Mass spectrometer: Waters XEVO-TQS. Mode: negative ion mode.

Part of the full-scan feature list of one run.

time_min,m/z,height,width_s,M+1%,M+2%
4.79,219.106,1.3e6,14,-,-
4.79,206.684,1.1e6,20,-,-
4.79,119.721,9.7e5,10,-,-
4.83,228.007,4.2e6,27,-,-
4.83,338.845,1.1e6,27,-,-
4.86,147.898,1.6e6,33,-,-
4.86,324.695,1.6e6,10,-,-
4.86,123.755,8.9e5,20,-,-
4.89,228.583,2.0e6,14,-,-
4.89,339.485,1.8e6,18,-,-
4.89,133.105,1.6e6,18,-,-
4.89,213.215,1.1e6,18,-,-
4.89,213.151,9.5e5,29,-,-
4.93,178.444,1.1e6,18,-,-
4.96,227.879,3.0e6,20,-,-
4.96,206.940,1.5e6,20,-,-
4.96,229.160,1.4e6,18,-,-
4.96,282.947,1.1e6,31,-,-
4.96,206.748,1.1e6,37,-,-
5.03,283.395,1.4e6,10,-,-
5.03,268.540,1.3e6,20,-,-
5.03,94.489,1.2e6,20,-,-
5.03,258.999,1.1e6,12,-,-
5.03,234.987,8.4e5,12,-,-
5.06,60.994,1.5e6,16,-,-
5.10,169.351,2.5e6,41,-,-
5.10,96.858,1.5e6,22,-,-
5.13,94.937,3.5e6,10,-,-
5.13,136.819,1.9e6,10,-,-
5.13,313.425,1.3e6,27,-,-
5.13,283.331,1.2e6,12,-,-
5.17,324.759,2.4e6,37,-,-
5.17,296.713,1.3e6,33,-,-
5.17,179.148,1.0e6,16,-,-
5.20,228.263,2.5e6,10,-,-
5.20,61.122,1.9e6,116,-,-
5.20,233.066,1.7e6,12,-,-
5.20,276.864,1.4e6,12,-,-
5.20,180.685,1.3e6,29,-,-
5.23,227.495,2.2e6,55,-,-
